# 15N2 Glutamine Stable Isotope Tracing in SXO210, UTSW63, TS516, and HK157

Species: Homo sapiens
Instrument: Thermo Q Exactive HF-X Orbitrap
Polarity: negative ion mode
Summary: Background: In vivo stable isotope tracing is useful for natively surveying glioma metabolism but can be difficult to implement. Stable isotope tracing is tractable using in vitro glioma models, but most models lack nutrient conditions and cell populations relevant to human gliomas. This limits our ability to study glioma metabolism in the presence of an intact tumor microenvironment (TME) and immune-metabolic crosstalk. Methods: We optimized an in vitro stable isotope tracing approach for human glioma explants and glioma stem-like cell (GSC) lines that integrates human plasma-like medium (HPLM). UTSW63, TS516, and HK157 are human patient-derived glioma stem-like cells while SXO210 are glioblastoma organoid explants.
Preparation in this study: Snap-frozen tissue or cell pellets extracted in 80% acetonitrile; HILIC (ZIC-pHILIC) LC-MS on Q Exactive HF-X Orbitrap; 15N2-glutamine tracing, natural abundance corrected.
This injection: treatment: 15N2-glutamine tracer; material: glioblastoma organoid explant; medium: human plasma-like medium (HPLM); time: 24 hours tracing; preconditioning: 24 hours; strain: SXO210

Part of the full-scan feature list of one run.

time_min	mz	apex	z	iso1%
14.02	124.007	2.6e5	-	-
14.02	311.168	2.5e5	-	-
14.02	310.914	1.6e5	-	-
14.02	178.972	1.1e5	-	-
14.02	133.014	9.1e4	-	-
14.02	241.217	7.2e4	-	-
14.02	155.947	7.0e4	-	-
14.02	297.243	5.6e4	-	-
14.02	164.035	5.6e4	-	-
14.04	120.038	4.7e5	1	10
14.04	99.020	8.1e4	-	-
14.04	138.987	6.4e4	-	-
14.04	280.957	6.4e4	-	-
14.04	94.030	5.4e4	-	-
14.04	200.986	4.4e4	-	-
14.04	125.035	4.3e4	-	-
14.04	168.050	4.1e4	-	-
14.04	90.010	3.9e4	-	-
14.06	115.076	2.3e5	-	-
14.06	138.019	1.0e5	-	-
14.06	183.974	4.1e4	-	-
14.08	165.026	2.2e5	-	-
14.08	165.031	2.1e5	-	-
14.08	201.025	1.8e5	-	-
14.08	116.035	1.7e5	-	-
14.08	338.984	1.5e5	-	-
14.08	123.034	1.1e5	-	-
14.08	153.030	7.8e4	-	-
14.08	237.124	7.1e4	-	-
14.08	154.966	6.6e4	-	-
14.08	292.946	6.5e4	-	-
14.08	392.917	6.5e4	-	-
14.08	220.887	6.1e4	-	-
14.08	166.063	5.6e4	-	-
14.08	186.113	4.5e4	-	-
14.08	78.919	4.3e4	-	-
14.10	155.004	2.6e5	-	-
14.10	470.894	9.2e4	-	-
14.10	194.909	7.3e4	-	-
14.10	147.030	6.6e4	-	-
14.10	184.938	5.4e4	-	-
14.10	408.891	5.2e4	-	-
14.10	299.026	4.8e4	-	-
14.10	244.985	4.2e4	-	-
14.10	155.038	4.2e4	-	-
14.12	165.025	2.7e5	-	-
14.12	121.026	2.2e5	-	-
14.12	251.947	7.1e4	-	-
14.12	136.948	5.8e4	-	-
14.12	215.980	5.8e4	-	-
14.12	89.026	5.6e4	-	-
14.12	118.009	4.7e4	-	-
14.12	300.493	4.0e4	-	-
14.14	171.102	2.0e5	-	-
14.14	262.955	1.5e5	-	-
14.14	318.921	6.2e4	-	-
14.14	137.035	6.1e4	-	-
14.14	165.578	5.7e4	-	-
14.14	180.088	5.0e4	-	-
14.14	87.020	4.6e4	-	-
14.14	113.061	4.6e4	-	-
14.14	360.990	4.2e4	-	-
14.16	127.015	1.7e5	-	-
14.16	121.039	8.7e4	-	-
14.16	274.948	7.0e4	-	-
14.16	257.925	6.8e4	-	-
14.16	130.087	5.9e4	-	-
14.16	238.870	4.2e4	-	-
14.18	239.059	1.4e5	-	-
14.18	169.098	7.3e4	-	-
14.18	550.861	7.2e4	-	-
14.18	194.910	6.9e4	-	-
14.18	112.040	6.3e4	-	-
14.18	115.015	3.9e4	-	-
14.20	120.972	1.4e5	-	-
14.20	370.935	8.8e4	-	-
14.20	291.083	7.2e4	-	-
14.20	155.037	6.4e4	-	-
14.20	234.976	5.5e4	-	-
14.20	123.056	4.9e4	-	-
14.22	121.054	3.4e5	-	-
14.22	165.007	2.5e5	-	-
14.22	165.002	2.1e5	-	-
14.22	125.900	1.4e5	-	-
14.22	121.019	6.0e4	-	-
14.22	356.898	4.4e4	-	-
14.22	305.023	4.1e4	-	-
14.24	474.866	7.9e4	-	-
14.24	572.843	6.9e4	-	-
14.24	200.912	6.8e4	-	-
14.24	313.053	4.8e4	-	-
14.24	156.030	4.6e4	-	-
14.25	158.970	2.0e5	-	-
14.25	222.028	1.6e5	-	-
14.25	252.944	4.8e4	-	-
14.27	87.009	3.1e5	-	-
14.27	410.928	7.3e4	-	-
14.27	300.490	6.2e4	-	-
14.27	163.004	6.2e4	-	-
14.27	323.038	4.9e4	-	-
14.27	168.050	4.6e4	-	-
14.27	252.884	4.5e4	-	-
14.27	139.975	4.0e4	-	-
14.27	237.091	4.0e4	-	-
14.29	256.991	5.5e5	-	-
14.29	329.030	5.2e5	-	-
14.29	84.991	8.4e4	-	-
14.29	154.966	7.3e4	-	-
14.29	149.944	6.6e4	-	-
14.29	418.901	4.5e4	-	-
14.31	144.975	1.4e5	-	-
14.31	83.025	1.2e5	-	-
14.31	170.997	8.3e4	-	-
14.31	209.934	4.5e4	-	-
14.33	109.041	1.4e5	-	-
14.33	247.022	5.2e4	-	-
14.33	272.097	5.0e4	-	-
14.33	109.942	4.5e4	-	-
14.33	80.012	4.5e4	-	-
14.33	191.056	4.1e4	-	-
14.33	242.961	4.1e4	-	-
14.35	165.007	2.1e5	-	-
14.35	407.902	2.0e5	-	-
14.35	284.267	1.9e5	-	-
14.35	165.983	1.1e5	-	-
14.35	204.970	1.0e5	-	-
14.35	330.034	7.1e4	-	-
14.35	164.994	7.1e4	-	-
14.35	131.071	5.9e4	-	-
14.35	556.869	5.3e4	-	-
14.35	80.917	5.0e4	-	-
14.35	408.892	4.6e4	-	-
14.35	173.970	4.0e4	-	-
14.37	250.947	5.4e5	-	-
14.37	263.035	1.7e5	-	-
14.37	196.970	1.6e5	-	-
14.37	180.017	1.6e5	-	-
14.37	95.980	1.2e5	-	-
14.37	132.030	1.1e5	-	-
14.37	352.925	8.9e4	-	-
14.37	194.910	7.0e4	-	-
14.37	136.892	6.0e4	-	-
14.37	328.984	5.3e4	-	-
14.37	534.887	4.6e4	-	-
14.37	234.872	4.2e4	-	-
14.37	96.971	4.2e4	-	-
14.39	154.947	4.8e5	-	-
14.39	157.006	9.0e4	-	-
14.39	130.051	8.3e4	-	-
14.39	96.977	8.2e4	-	-
14.39	434.928	7.1e4	-	-
14.39	118.927	6.7e4	-	-
14.39	242.985	6.3e4	-	-
14.39	127.001	6.3e4	-	-
14.39	103.040	6.2e4	-	-
14.39	510.876	5.4e4	-	-
14.39	282.957	5.1e4	-	-
14.39	165.067	4.9e4	-	-
14.39	269.212	4.7e4	-	-
14.39	162.020	4.4e4	-	-
14.39	156.944	3.9e4	-	-
14.41	129.092	7.5e4	-	-
14.41	127.897	7.4e4	-	-
14.41	187.097	6.2e4	-	-
14.41	154.014	5.3e4	-	-
14.41	90.010	4.5e4	-	-
14.43	214.981	6.5e5	-	-
14.43	232.937	1.3e5	-	-
14.43	119.032	9.7e4	-	-
14.43	312.172	5.5e4	-	-
14.43	173.082	4.6e4	-	-
14.43	143.021	3.9e4	-	-
14.43	174.962	3.9e4	-	-
14.43	354.921	3.8e4	-	-
14.45	292.958	3.5e5	-	-
14.45	299.002	1.3e5	-	-
14.45	105.019	1.1e5	-	-
14.45	156.994	8.6e4	-	-
14.45	159.066	6.4e4	-	-
14.45	219.006	4.9e4	-	-
14.45	118.009	4.6e4	-	-
14.45	197.958	4.4e4	-	-
14.47	165.024	4.7e5	-	-
14.47	165.027	1.6e5	-	-
14.47	225.244	1.6e5	-	-
14.47	102.020	1.4e5	-	-
14.47	238.994	9.2e4	-	-
14.47	119.038	6.8e4	-	-
14.47	166.063	6.8e4	-	-
14.47	392.917	5.7e4	-	-
14.47	286.953	4.3e4	-	-
14.49	343.995	1.7e5	-	-
14.49	484.879	1.1e5	-	-
14.49	99.009	6.7e4	-	-
14.49	72.009	5.7e4	-	-
14.49	261.073	5.4e4	-	-
14.50	158.925	4.8e5	-	-
14.50	77.040	2.6e5	-	-
14.50	162.982	2.4e5	-	-
14.50	340.839	1.2e5	-	-
14.50	165.040	8.9e4	-	-
14.50	133.014	6.1e4	-	-
14.50	389.891	5.7e4	-	-
14.50	300.491	5.2e4	-	-
14.50	136.040	4.1e4	-	-
